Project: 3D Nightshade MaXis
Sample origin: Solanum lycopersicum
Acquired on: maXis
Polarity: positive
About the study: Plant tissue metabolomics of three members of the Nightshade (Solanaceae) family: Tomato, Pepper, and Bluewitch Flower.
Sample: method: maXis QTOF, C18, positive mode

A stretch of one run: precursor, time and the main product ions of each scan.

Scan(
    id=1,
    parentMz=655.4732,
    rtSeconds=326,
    ms2=[(655.4751,100),(368.2448,9),(367.2430,16),(345.2603,5),(311.2166,24)]
)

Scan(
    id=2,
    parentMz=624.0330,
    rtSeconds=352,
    ms2=[(624.0306,3),(622.0284,100),(558.0143,4),(540.0047,14),(477.9868,6),(475.9912,3),(455.9854,3),(415.9695,2),(413.9754,2),(393.9684,3),(331.9522,2)]
)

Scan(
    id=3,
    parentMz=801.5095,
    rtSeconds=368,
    ms2=[(801.5099,100),(639.4646,4),(638.4661,30),(637.4620,53),(514.2833,4),(513.2784,13),(458.2585,5),(457.2537,11),(367.2481,7),(349.2337,14),(311.2154,24),(293.2080,7),(273.1838,5)]
)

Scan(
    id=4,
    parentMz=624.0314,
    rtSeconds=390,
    ms2=[(624.0344,3),(622.0294,100),(558.0170,3),(540.0047,16),(477.9857,7),(475.9920,4),(455.9875,2),(415.9717,3),(413.9750,3),(393.9692,4),(331.9493,2)]
)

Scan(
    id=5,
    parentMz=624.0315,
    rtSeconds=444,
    ms2=[(624.0321,2),(622.0287,100),(558.0154,5),(541.0098,3),(540.0044,15),(477.9884,5),(475.9920,4),(455.9836,3),(415.9712,3),(413.9742,3),(393.9692,5),(269.9349,2)]
)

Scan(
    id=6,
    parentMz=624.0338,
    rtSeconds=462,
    ms2=[(624.0348,2),(622.2731,10),(622.0284,100),(621.2684,15),(593.2745,3),(562.2510,4),(561.2459,6),(558.0169,4),(540.0037,15),(533.2525,2),(477.9887,7),(475.9896,5),(457.9799,2),(455.9840,3),(415.9701,3),(413.9742,4),(393.9682,4),(331.9548,2)]
)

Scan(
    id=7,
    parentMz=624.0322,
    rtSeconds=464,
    ms2=[(624.0302,3),(622.2747,2),(622.0287,100),(621.2702,4),(561.2443,2),(558.0173,5),(540.0048,13),(477.9881,7),(475.9927,4),(455.9860,3),(413.9762,3),(393.9680,6),(351.9590,2),(331.9513,3)]
)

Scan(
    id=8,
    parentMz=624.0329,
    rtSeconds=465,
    ms2=[(624.0303,2),(622.0292,100),(621.2639,2),(558.0170,6),(541.0096,3),(540.0052,14),(477.9881,7),(475.9933,5),(455.9876,4),(413.9745,4),(393.9688,4),(331.9527,3)]
)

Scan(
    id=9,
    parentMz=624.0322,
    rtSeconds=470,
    ms2=[(624.0339,2),(622.0290,100),(621.2755,2),(561.2483,3),(558.0144,4),(540.0038,13),(477.9857,6),(475.9932,2),(455.9876,2),(415.9703,2),(413.9756,3),(393.9663,4)]
)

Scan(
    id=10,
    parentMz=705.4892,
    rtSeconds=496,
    ms2=[(618.4032,22),(617.4020,55),(599.3834,14),(595.4628,17),(577.3723,13),(576.3535,28),(575.3531,60),(574.4891,13),(573.4822,13),(558.3461,13),(557.3431,42),(522.3035,8),(504.3779,12),(488.2660,34),(487.2649,100),(475.2650,16),(463.2640,26),(445.2534,13),(435.2340,17),(423.2345,32),(391.2421,24),(391.2126,10),(375.2486,14),(335.2172,11),(335.1459,23),(319.2213,13),(317.2041,13),(263.1238,33),(247.1320,9),(241.1389,10),(223.1293,19),(211.0557,12),(207.0972,28),(139.0354,10),(134.9800,10),(109.0986,10)]
)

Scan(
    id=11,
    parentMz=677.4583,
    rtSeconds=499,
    ms2=[(677.4492,3),(632.4152,4),(631.4124,5),(573.4096,8),(521.3690,8),(520.3687,28),(519.3634,100),(507.3630,4),(407.2732,3),(375.1715,3),(335.1455,4),(313.2716,9),(263.1226,12),(207.0969,11)]
)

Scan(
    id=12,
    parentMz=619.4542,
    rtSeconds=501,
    ms2=[(559.0179,6),(558.0151,38),(541.0083,13),(540.0051,100),(521.3734,6),(493.9971,7),(478.9932,7),(477.9867,30),(475.9935,32),(457.9800,13),(456.9810,6),(455.9861,30),(415.9714,18),(413.9749,11),(395.9650,11),(393.9686,36),(373.9615,8),(353.9524,7),(351.9576,11),(334.9393,7),(333.9454,7),(331.9492,11),(313.2726,7),(311.9453,9),(309.9498,6),(292.9186,9),(291.9357,8),(290.9236,6),(289.9418,10),(289.1762,6),(287.9438,6),(269.9331,8),(229.9242,9),(206.9642,5),(186.9633,6),(167.9978,6)]
)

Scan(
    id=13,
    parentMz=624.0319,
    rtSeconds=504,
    ms2=[(624.0303,2),(622.0290,100),(558.0159,5),(540.0054,15),(477.9898,7),(475.9933,2),(455.9830,3),(415.9710,3),(413.9771,2),(393.9681,4),(331.9530,2)]
)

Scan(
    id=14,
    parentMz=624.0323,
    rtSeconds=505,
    ms2=[(624.0294,2),(622.0285,100),(558.0150,5),(540.0049,12),(477.9890,4),(475.9933,3),(455.9867,3),(393.9692,4),(289.9415,2)]
)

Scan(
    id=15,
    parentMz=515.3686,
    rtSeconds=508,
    ms2=[(515.3699,100),(439.3510,14),(313.2713,3)]
)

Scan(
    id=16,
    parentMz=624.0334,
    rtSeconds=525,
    ms2=[(624.0327,3),(622.0292,100),(558.0170,5),(540.0052,15),(477.9884,6),(475.9916,3),(455.9873,3),(415.9696,3),(413.9745,3),(393.9706,5),(331.9508,2)]
)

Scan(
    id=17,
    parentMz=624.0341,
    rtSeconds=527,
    ms2=[(624.0311,4),(622.0284,100),(558.0137,4),(540.0046,14),(477.9871,5),(475.9918,4),(455.9861,4),(415.9730,3),(413.9736,2),(393.9661,4),(331.9522,4)]
)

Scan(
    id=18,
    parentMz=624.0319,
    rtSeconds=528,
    ms2=[(622.0284,100),(558.0153,4),(540.0048,13),(477.9877,6),(475.9934,3),(455.9868,4),(413.9754,3),(393.9692,4),(351.9572,3)]
)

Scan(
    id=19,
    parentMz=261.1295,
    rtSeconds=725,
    ms2=[(261.1302,100),(259.1158,3)]
)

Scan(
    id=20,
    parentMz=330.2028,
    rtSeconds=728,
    ms2=[(292.0542,2),(272.1502,6),(271.1620,3),(240.2667,6),(231.1208,12),(230.1386,28),(208.1230,6),(207.1224,30),(206.1371,4),(190.0961,4),(189.1111,7),(166.1100,8),(165.1121,100),(150.0638,5),(149.0745,3),(148.0853,25),(125.0898,6),(125.0707,3),(124.0865,51),(107.0608,2)]
)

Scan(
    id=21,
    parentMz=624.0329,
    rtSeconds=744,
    ms2=[(624.0335,2),(622.0289,100),(558.0157,5),(541.0073,2),(540.0040,11),(477.9886,7),(475.9922,5),(455.9842,3),(415.9706,2),(413.9749,2),(393.9688,3),(331.9513,3)]
)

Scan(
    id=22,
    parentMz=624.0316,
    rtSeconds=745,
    ms2=[(622.0286,100),(558.0149,5),(540.0043,13),(477.9880,6),(475.9919,3),(455.9859,4),(415.9717,2),(413.9749,3),(393.9693,5)]
)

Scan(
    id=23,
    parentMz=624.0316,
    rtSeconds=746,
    ms2=[(624.0323,2),(622.0280,100),(558.0148,4),(540.0043,13),(477.9872,6),(475.9930,3),(455.9857,2),(415.9699,2),(413.9749,2),(393.9691,4),(331.9502,2)]
)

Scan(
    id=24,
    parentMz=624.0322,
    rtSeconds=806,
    ms2=[(624.0305,4),(622.0284,100),(558.0145,6),(540.0047,15),(477.9872,6),(475.9901,4),(455.9833,4),(415.9711,3),(413.9743,3),(393.9683,4),(351.9571,2),(331.9519,2)]
)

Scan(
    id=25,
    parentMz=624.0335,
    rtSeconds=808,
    ms2=[(624.0334,2),(622.0286,100),(558.0155,5),(540.0051,12),(477.9886,5),(475.9936,3),(455.9847,3),(415.9704,2),(413.9763,3),(393.9685,4)]
)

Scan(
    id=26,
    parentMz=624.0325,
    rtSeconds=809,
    ms2=[(624.0305,3),(622.0283,100),(558.0165,5),(540.0048,14),(477.9880,7),(475.9930,3),(455.9857,4),(415.9688,2),(413.9754,2),(393.9686,3)]
)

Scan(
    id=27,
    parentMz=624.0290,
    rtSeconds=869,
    ms2=[(622.0277,100),(558.0126,4),(541.0049,2),(540.0045,15),(477.9873,6),(475.9915,4),(455.9861,3),(415.9694,2),(413.9760,3),(393.9681,4),(331.9521,2)]
)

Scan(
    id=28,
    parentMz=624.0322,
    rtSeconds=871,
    ms2=[(624.0317,2),(622.0289,100),(558.0143,5),(540.0048,12),(477.9877,6),(475.9917,3),(455.9856,3),(393.9684,4)]
)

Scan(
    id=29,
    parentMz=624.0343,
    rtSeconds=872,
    ms2=[(624.0329,3),(622.0284,100),(558.0157,4),(540.0049,14),(477.9873,6),(475.9914,3),(455.9852,3),(415.9713,2),(413.9770,2),(393.9681,3),(331.9519,2)]
)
